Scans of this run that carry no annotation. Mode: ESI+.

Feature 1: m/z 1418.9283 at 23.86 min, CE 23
202.0777	100
203.0822	23
224.1719	16
250.7176	15
253.9380	14
298.0801	17
473.8205	15
492.9438	15
711.9673	17
1177.2776	18

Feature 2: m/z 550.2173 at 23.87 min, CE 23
58.6135	19
100.7166	16
105.3751	17
105.7530	15
143.1225	14
167.2567	16
182.3804	15
202.0780	100
228.9639	22

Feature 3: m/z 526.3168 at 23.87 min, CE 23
142.1160	14
178.0181	16
202.0779	100
208.1166	14
377.8713	16
405.7281	16

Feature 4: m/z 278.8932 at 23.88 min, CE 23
59.9918	17
99.0898	19
160.0737	17
202.0779	100
223.2257	18
276.8611	18

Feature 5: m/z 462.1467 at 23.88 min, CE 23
75.0437	12
202.0782	100
333.9216	13
382.1996	13
446.9997	15

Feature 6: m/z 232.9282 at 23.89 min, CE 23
80.0599	17
158.8408	14
173.9849	15
202.0778	100
214.9179	19

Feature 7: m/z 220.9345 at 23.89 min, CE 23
90.9767	100
91.9491	12
94.0987	14
132.0234	13
134.0228	13
140.0388	13
202.0776	85
213.7752	13

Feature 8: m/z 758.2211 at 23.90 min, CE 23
80.9481	5
111.1460	4
149.0451	9
167.0560	11
221.0849	19
225.0431	12
239.0951	18
281.0502	30
295.1034	12
299.0614	100
341.0179	11
355.0703	46
359.0280	35
415.0368	42
429.0884	58
475.0056	5
503.1072	68
520.0681	5
547.6160	5
614.6345	4
758.2147	5

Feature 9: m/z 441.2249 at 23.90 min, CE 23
53.9219	4
54.9424	4
142.0307	3
158.8214	3
162.0104	4
217.2430	3
283.6889	4
416.2783	4
441.2244	100

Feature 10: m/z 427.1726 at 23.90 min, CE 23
86.0804	20
228.9621	35
270.8423	21
427.1726	100

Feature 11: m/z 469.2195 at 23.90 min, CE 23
151.1263	31
286.2625	29
369.6751	31
430.0276	33
469.2194	100

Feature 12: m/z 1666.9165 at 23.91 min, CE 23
206.5375	14
228.9658	100
251.4796	15
350.8369	14
357.7130	16
472.0912	17
837.5522	13
1648.3007	16

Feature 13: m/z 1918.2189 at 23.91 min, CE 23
165.7526	77
189.2815	83
241.3800	78
322.3166	81
586.5796	95
695.8404	85
959.8499	81
1495.0408	100

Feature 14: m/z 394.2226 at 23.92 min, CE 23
91.9447	92
98.8633	84
157.9423	86
203.0715	82
215.1841	94
228.9720	100
251.0687	84
274.9960	87

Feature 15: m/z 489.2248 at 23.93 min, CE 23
152.8770	6
170.7990	6
201.0694	6
388.4278	7
487.0914	6
489.2249	100

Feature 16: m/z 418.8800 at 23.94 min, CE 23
61.0349	87
88.9783	82
322.9862	85
336.8305	89
369.2814	100
379.3206	87

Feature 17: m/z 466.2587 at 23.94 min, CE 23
67.9085	54
71.9269	50
96.8960	49
202.0895	94
228.9665	100
304.2144	55
306.9242	56
330.8667	46
333.0222	51
334.6681	44

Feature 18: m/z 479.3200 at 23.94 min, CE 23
78.0943	89
252.0093	94
303.8614	82
422.8755	100
431.2076	82

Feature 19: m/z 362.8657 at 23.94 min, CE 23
101.8726	53
112.8781	54
165.8885	52
181.2011	52
233.0550	100

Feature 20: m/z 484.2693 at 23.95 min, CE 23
97.9793	37
117.9351	37
181.8048	37
476.1804	45
484.2763	100

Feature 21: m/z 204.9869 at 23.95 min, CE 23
84.9747	11
88.9781	17
101.0311	10
144.0280	12
204.9870	100

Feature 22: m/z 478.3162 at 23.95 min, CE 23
68.9524	89
108.1332	96
155.0414	98
228.9726	100

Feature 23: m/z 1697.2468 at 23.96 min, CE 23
229.8125	90
242.6937	77
275.7840	83
348.0418	86
350.5271	91
443.7525	100
675.1429	98
675.6203	89
733.0271	89
800.5135	78
802.6953	96
827.0053	83
842.0962	100

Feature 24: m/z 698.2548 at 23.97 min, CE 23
87.9746	33
108.9757	30
127.8280	32
202.0893	54
228.9705	100
365.3160	37
367.7344	30
539.6114	32

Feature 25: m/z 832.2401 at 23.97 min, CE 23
122.0437	8
165.8217	8
221.0838	14
239.0961	13
281.0523	14
299.0621	28
335.9679	8
341.9296	11
355.0700	100
359.0291	15
397.7482	8
415.0376	13
429.0904	18
463.0438	8
477.7652	7
503.1090	10
505.6500	10
710.4044	9
720.0706	9

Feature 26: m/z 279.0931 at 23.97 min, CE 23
70.0335	7
120.1297	5
120.8972	6
145.0001	5
149.8956	6
174.9061	5
182.8766	5
197.2279	6
214.9323	5
220.9264	6
233.0401	6
279.0930	100

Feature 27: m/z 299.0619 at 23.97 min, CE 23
60.9583	45
117.0981	46
206.0116	44
225.1273	59
299.0627	100

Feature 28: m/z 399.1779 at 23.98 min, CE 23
54.9791	2
76.1017	3
107.0918	3
228.9686	5
254.1875	2
387.3896	2
399.1774	100

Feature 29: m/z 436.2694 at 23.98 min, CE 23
62.0336	21
67.0430	19
178.0657	20
194.8753	24
216.7883	17
228.9621	100
302.6784	17
407.7274	17

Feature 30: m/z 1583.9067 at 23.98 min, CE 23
172.0464	73
219.7234	77
220.6950	81
253.3285	83
910.4263	83
992.8348	93
1113.9728	100
1388.8401	93

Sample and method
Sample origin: Homo sapiens
Mass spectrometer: Thermo Orbitrap Exploris 240
Sample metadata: material: cultured fibroblast cells; time: 72 hours post infection; strain: HFF-hTERT fibroblasts; treatment: mock infection; infection status: Uninfected; chromatography: Reversed phase; Phenomenex Kinetex C18 (100 x 2.1mm,2.6um)
Title: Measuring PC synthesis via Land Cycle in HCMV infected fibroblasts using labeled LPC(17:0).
